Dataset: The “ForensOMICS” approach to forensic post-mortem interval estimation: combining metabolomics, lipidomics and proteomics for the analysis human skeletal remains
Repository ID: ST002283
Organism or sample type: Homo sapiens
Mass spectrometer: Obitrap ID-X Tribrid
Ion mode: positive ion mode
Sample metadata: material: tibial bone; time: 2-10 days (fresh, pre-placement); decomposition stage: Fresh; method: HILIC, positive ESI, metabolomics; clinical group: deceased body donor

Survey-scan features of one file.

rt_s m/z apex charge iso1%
220 775.001 6.0e4 - -
220 541.261 5.7e4 - -
220 694.441 5.2e4 2 70
220 357.224 5.1e4 - -
220 480.206 4.9e4 - -
220 393.209 1.9e5 1 23
220 305.156 1.9e5 1 14
220 475.324 1.3e5 1 26
220 525.287 1.3e5 - -
220 481.261 1.3e5 1 25
220 167.079 1.3e5 - -
220 290.110 1.2e5 - -
220 322.137 1.0e5 - -
220 409.183 9.1e4 - -
220 188.128 6.8e4 - -
220 664.434 5.5e4 2 83
220 716.453 5.2e4 2 83
221 177.967 1.1e5 - -
221 219.988 9.5e4 - -
221 527.843 8.7e4 - -
221 569.313 8.1e4 - -
221 511.822 7.8e4 1 32
221 708.461 6.7e4 2 55
221 686.447 6.6e4 2 90
221 752.487 5.6e4 2 89
221 730.474 5.2e4 2 106
221 650.416 5.2e4 2 53
221 997.698 5.1e4 1 55
221 571.853 5.0e4 - -
221 642.422 5.0e4 2 74
221 202.962 4.9e4 - -
221 573.848 3.1e5 1 15
221 300.155 1.0e5 - -
222 122.071 6.5e4 - -
223 116.070 2.4e5 - -
223 217.154 1.4e5 - -
223 293.243 1.2e5 - -
223 252.095 1.2e5 - -
223 480.344 1.1e5 1 28
223 266.110 9.3e4 - -
223 215.175 6.6e4 - -
223 172.108 6.0e4 - -
223 307.137 6.0e4 - -
224 308.121 9.0e4 - -
224 141.065 1.7e5 - -
225 286.139 5.8e4 - -
225 244.128 5.8e4 - -
225 269.112 5.5e4 - -
225 114.102 1.1e5 - -
225 522.354 9.9e4 1 29
227 135.091 8.2e4 - -
228 835.584 1.4e5 - -
228 242.113 5.3e4 - -
228 858.099 1.0e5 1 21
230 166.097 2.2e5 - -
230 369.249 9.5e4 - -
230 186.123 7.8e4 - -
231 602.441 1.0e5 - -
231 638.971 5.6e4 - -
232 568.399 7.4e4 - -
232 215.175 7.2e4 - -
232 861.668 5.9e4 - -
232 145.133 8.9e4 - -
232 814.574 8.6e4 - -
232 173.460 8.0e4 - -
232 373.172 6.8e4 - -
232 577.867 6.3e4 - -
233 370.208 1.5e5 - -
233 506.260 1.1e5 1 40
233 493.984 9.2e4 - -
233 949.720 7.7e4 - -
233 142.097 6.2e4 - -
233 185.092 5.8e4 - -
233 508.993 5.1e4 - -
233 113.107 1.5e5 - -
235 144.982 3.1e5 - -
235 244.129 8.2e4 - -
235 309.153 7.0e4 - -
235 270.144 5.7e4 - -
236 172.108 2.9e5 - -
236 125.107 1.7e5 - -
236 183.076 1.2e5 - -
236 209.091 7.6e4 - -
236 444.244 5.7e4 - -
236 700.555 5.7e4 - -
236 200.102 1.0e5 - -
236 244.154 7.9e4 - -
236 296.121 6.3e4 - -
236 182.092 5.8e4 - -
236 229.118 5.2e4 - -
237 146.117 2.2e5 - -
237 251.100 1.4e5 - -
237 457.240 1.1e5 - -
237 753.971 6.6e4 - -
237 393.209 6.3e4 - -
237 259.139 9.1e4 - -
237 298.139 6.9e4 - -
237 191.971 5.9e4 - -
237 201.123 4.8e4 - -
238 174.087 2.8e5 - -
